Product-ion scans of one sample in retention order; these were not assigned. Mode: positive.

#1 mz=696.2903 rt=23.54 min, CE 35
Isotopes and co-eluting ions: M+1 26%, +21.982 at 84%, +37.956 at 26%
m/e,Height
254.978,9.6
329.239,21.1
451.297,26.6
452.059,20.8
458.214,13.0
475.189,8.8
493.068,40.5
524.807,9.4
530.591,16.7
532.076,8.5
583.720,10.2
587.586,34.9
598.239,4.9
622.713,23.0
635.465,18.5
659.448,22.0
678.226,100.0
679.452,15.2

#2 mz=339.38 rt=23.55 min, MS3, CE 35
m/e,Height
120.082,1.8
155.137,1.5
166.199,4.7
199.155,1.4
227.110,4.3
228.060,3.1
256.827,20.0
265.848,100.0
278.073,2.1
304.243,4.9
309.932,4.8
316.783,2.1
318.113,3.3
322.318,5.8
330.891,18.0

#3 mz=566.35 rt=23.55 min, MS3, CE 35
m/e,Height
286.129,1.7
304.444,1.3
322.233,7.6
401.443,5.6
419.304,7.6
433.418,1.6
434.565,1.5
451.390,100.0
452.410,7.1
549.428,4.8

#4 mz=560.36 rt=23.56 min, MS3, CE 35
m/e,Height
345.304,1.2
346.320,2.6
358.338,1.0
375.792,2.9
401.438,1.8
428.151,3.2
442.405,1.2
443.118,1.1
471.257,1.1
477.920,1.6
489.238,1.2
506.322,2.7
524.308,12.2
531.305,1.8
532.054,1.9
542.328,100.0

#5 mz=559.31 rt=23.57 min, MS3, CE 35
m/e,Height
212.941,2.6
284.160,3.1
339.333,2.4
344.925,2.3
355.165,5.2
357.336,5.2
410.331,2.8
470.397,3.0
480.178,1.5
505.432,3.8
523.312,7.4
541.349,100.0

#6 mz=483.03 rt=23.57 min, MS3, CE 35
m/e,Height
201.155,10.9
205.075,7.5
304.213,10.8
305.078,3.4
341.776,4.6
347.257,10.6
391.128,3.9
406.674,8.3
415.393,3.3
428.535,4.9
429.525,9.5
438.306,46.5
439.067,10.9
442.447,3.3
443.492,5.1
451.059,100.0
474.139,36.6
474.978,4.3

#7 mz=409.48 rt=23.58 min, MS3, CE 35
m/e,Height
129.061,14.3
157.229,8.1
199.254,7.4
201.028,14.4
244.260,5.8
279.999,8.8
309.097,8.1
313.278,14.8
331.207,61.6
331.878,48.4
348.315,6.3
354.573,8.1
356.032,34.2
365.061,100.0
373.902,26.5
381.439,7.7
391.968,17.7
400.560,82.6

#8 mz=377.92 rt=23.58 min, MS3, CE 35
m/e,Height
246.040,2.8
254.879,3.4
260.276,1.9
289.405,3.9
290.156,1.5
303.302,16.6
303.947,1.5
312.348,25.9
313.259,21.5
330.546,2.0
331.269,2.5
351.838,1.9
354.751,8.1
355.884,5.5
356.579,1.6
360.320,1.9
363.252,1.2
368.849,100.0

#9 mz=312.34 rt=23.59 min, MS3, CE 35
m/e,Height
218.032,8.3
225.277,2.2
229.690,9.4
238.721,6.8
245.726,3.5
247.645,2.9
255.839,6.9
259.870,14.0
268.784,10.5
272.263,1.8
288.656,4.6
289.299,6.3
290.207,8.5
294.682,9.3
295.475,2.0
297.230,4.7
298.263,36.7
303.481,100.0

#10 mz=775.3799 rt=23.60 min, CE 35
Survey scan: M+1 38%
m/e,Height
346.213,2.9
412.161,2.8
490.230,4.6
514.348,3.7
523.354,18.6
524.406,12.5
531.313,4.6
532.445,8.1
541.289,93.6
542.303,58.0
559.294,100.0
560.307,59.1
561.352,14.4
562.358,3.7
656.441,4.7
657.492,5.0
757.235,4.1
758.318,11.6

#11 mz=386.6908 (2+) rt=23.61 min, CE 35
m/e,Height
150.105,1.6
237.122,3.4
268.714,1.9
289.542,1.8
298.427,2.1
303.363,2.2
312.428,11.4
313.417,1.7
321.182,4.0
321.963,4.9
322.909,1.5
368.840,8.6
369.454,4.3
377.921,100.0
536.390,12.1
537.414,2.8
623.303,2.6
641.472,4.8

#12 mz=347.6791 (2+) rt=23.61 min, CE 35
m/e,Height
129.018,2.8
244.193,1.3
265.740,2.6
274.179,2.5
330.557,1.3
339.351,100.0
340.419,1.5
451.406,6.2
452.377,1.4
547.367,1.3
566.357,24.4
567.446,5.8

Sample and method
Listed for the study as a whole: food metagenome, blank sample
Mass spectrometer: LTQ-FT (Thermo Fisher Scientific)
Run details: organism: food metagenome; food: Yogurt
Title: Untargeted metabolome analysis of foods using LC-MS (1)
